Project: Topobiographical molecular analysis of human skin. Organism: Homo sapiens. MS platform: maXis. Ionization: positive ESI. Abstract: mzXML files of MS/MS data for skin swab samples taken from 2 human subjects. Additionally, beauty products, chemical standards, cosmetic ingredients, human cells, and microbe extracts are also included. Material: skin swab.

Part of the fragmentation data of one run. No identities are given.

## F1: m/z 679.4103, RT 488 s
add_peak(365.134, 999) add_peak(337.103, 458) add_peak(366.137, 233) add_peak(338.106, 141) add_peak(124.080, 51) add_peak(146.094, 51) add_peak(291.077, 51) add_peak(677.484, 43) add_peak(367.133, 36) add_peak(175.131, 35) add_peak(166.086, 32) add_peak(233.177, 31) add_peak(523.322, 31)

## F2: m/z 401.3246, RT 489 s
add_peak(399.245, 999) add_peak(291.268, 662) add_peak(399.309, 578) add_peak(189.170, 378) add_peak(166.046, 347) add_peak(119.083, 305) add_peak(199.070, 284) add_peak(262.145, 273) add_peak(177.089, 252) add_peak(199.142, 252) add_peak(385.271, 252) add_peak(291.193, 242) add_peak(357.723, 242) add_peak(365.315, 242) add_peak(383.323, 242) add_peak(103.053, 231) add_peak(325.279, 231) add_peak(381.323, 231) add_peak(149.063, 221) add_peak(173.101, 221) add_peak(175.108, 221) add_peak(249.079, 221)

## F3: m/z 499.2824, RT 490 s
add_peak(465.358, 999) add_peak(466.358, 858) add_peak(177.089, 694) add_peak(377.196, 600) add_peak(179.095, 517) add_peak(209.121, 506) add_peak(485.346, 400) add_peak(141.109, 376) add_peak(285.279, 341) add_peak(98.069, 306) add_peak(105.035, 282) add_peak(107.086, 282) add_peak(131.083, 282) add_peak(477.368, 282) add_peak(240.235, 270) add_peak(497.343, 270) add_peak(111.043, 259) add_peak(319.121, 259) add_peak(405.037, 259) add_peak(98.983, 247) add_peak(441.197, 247) add_peak(160.116, 235)

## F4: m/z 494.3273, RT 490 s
add_peak(177.088, 999) add_peak(105.033, 162) add_peak(178.091, 127) add_peak(283.223, 109) add_peak(449.378, 91) add_peak(106.034, 76) add_peak(355.284, 67) add_peak(477.320, 60) add_peak(155.198, 56) add_peak(129.050, 53) add_peak(117.094, 49) add_peak(135.104, 44) add_peak(239.150, 44) add_peak(451.500, 44) add_peak(123.046, 42) add_peak(422.241, 42) add_peak(111.041, 40) add_peak(179.096, 40) add_peak(455.285, 40) add_peak(130.056, 38) add_peak(285.276, 38) add_peak(329.210, 38)

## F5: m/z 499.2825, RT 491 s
add_peak(177.087, 999) add_peak(241.106, 336) add_peak(497.379, 301) add_peak(197.197, 292) add_peak(496.385, 274) add_peak(105.033, 265) add_peak(179.095, 239) add_peak(209.118, 221) add_peak(293.181, 221) add_peak(294.207, 212) add_peak(180.102, 195) add_peak(278.264, 195) add_peak(141.111, 186) add_peak(482.381, 186) add_peak(181.232, 177) add_peak(184.102, 177) add_peak(407.823, 177) add_peak(106.037, 168) add_peak(178.094, 168) add_peak(207.113, 168) add_peak(223.119, 168) add_peak(253.209, 168)

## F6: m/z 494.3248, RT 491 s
add_peak(177.089, 999) add_peak(105.031, 244) add_peak(178.092, 198) add_peak(283.224, 128) add_peak(355.281, 120) add_peak(477.308, 96) add_peak(356.287, 83) add_peak(209.129, 70) add_peak(299.289, 70) add_peak(106.038, 61) add_peak(111.045, 61) add_peak(267.145, 59) add_peak(373.202, 57) add_peak(135.120, 52) add_peak(151.111, 52) add_peak(133.082, 50) add_peak(213.116, 50) add_peak(239.225, 50) add_peak(261.228, 50) add_peak(449.382, 50) add_peak(149.017, 48) add_peak(239.138, 48)

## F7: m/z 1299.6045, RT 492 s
add_peak(177.089, 999) add_peak(377.195, 585) add_peak(577.299, 250) add_peak(378.197, 158) add_peak(201.110, 144) add_peak(777.404, 129) add_peak(105.033, 124) add_peak(977.506, 123) add_peak(255.157, 104) add_peak(178.092, 98) add_peak(183.099, 96) add_peak(111.042, 81) add_peak(978.511, 77) add_peak(578.302, 65) add_peak(401.212, 49) add_peak(1123.572, 44) add_peak(383.203, 43) add_peak(778.409, 38) add_peak(123.043, 33)

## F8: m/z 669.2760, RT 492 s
add_peak(177.088, 999) add_peak(666.422, 653) add_peak(327.250, 589) add_peak(377.194, 441) add_peak(667.426, 307) add_peak(500.246, 218) add_peak(105.032, 196) add_peak(117.088, 187) add_peak(439.159, 168) add_peak(667.353, 166) add_peak(178.092, 130) add_peak(345.132, 127) add_peak(201.110, 118) add_peak(378.191, 118) add_peak(400.198, 114) add_peak(124.077, 112) add_peak(498.774, 107) add_peak(255.160, 105) add_peak(365.132, 105) add_peak(649.385, 98) add_peak(666.745, 98) add_peak(195.148, 96)

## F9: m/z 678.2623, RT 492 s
add_peak(365.134, 999) add_peak(337.102, 641) add_peak(366.136, 279) add_peak(177.090, 212) add_peak(338.107, 128) add_peak(395.273, 114) add_peak(367.135, 107) add_peak(117.089, 103) add_peak(175.130, 99) add_peak(105.032, 80) add_peak(676.463, 77) add_peak(102.069, 68) add_peak(377.193, 66) add_peak(133.082, 61) add_peak(233.173, 57) add_peak(111.041, 52) add_peak(676.589, 52) add_peak(255.162, 50) add_peak(595.319, 50) add_peak(300.215, 45) add_peak(391.834, 45) add_peak(675.475, 45)

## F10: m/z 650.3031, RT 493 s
add_peak(337.101, 999) add_peak(177.088, 930) add_peak(327.249, 492) add_peak(178.090, 242) add_peak(201.110, 242) add_peak(102.064, 239) add_peak(105.031, 215) add_peak(378.196, 215) add_peak(377.193, 209) add_peak(108.083, 137) add_peak(647.448, 137) add_peak(117.088, 128) add_peak(428.242, 128) add_peak(289.138, 125) add_peak(133.084, 122) add_peak(233.175, 122) add_peak(202.114, 119) add_peak(601.316, 119) add_peak(305.132, 116) add_peak(273.172, 113) add_peak(338.106, 113) add_peak(473.281, 107)

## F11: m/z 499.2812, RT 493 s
add_peak(177.089, 999) add_peak(141.111, 492) add_peak(357.228, 400) add_peak(468.414, 384) add_peak(483.357, 353) add_peak(105.031, 338) add_peak(227.203, 338) add_peak(129.058, 323) add_peak(434.072, 323) add_peak(113.068, 307) add_peak(241.105, 307) add_peak(456.376, 307) add_peak(178.092, 292) add_peak(213.110, 292) add_peak(357.294, 292) add_peak(365.138, 292) add_peak(457.345, 292) add_peak(497.367, 292) add_peak(223.095, 277) add_peak(319.126, 246) add_peak(465.347, 246) add_peak(377.202, 231)

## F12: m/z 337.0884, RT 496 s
add_peak(298.306, 999) add_peak(299.309, 214) add_peak(253.007, 171) add_peak(308.899, 164) add_peak(319.290, 164) add_peak(123.120, 157) add_peak(335.221, 157) add_peak(335.294, 157) add_peak(312.031, 150) add_peak(335.179, 143) add_peak(127.065, 136) add_peak(297.030, 136) add_peak(335.139, 128)
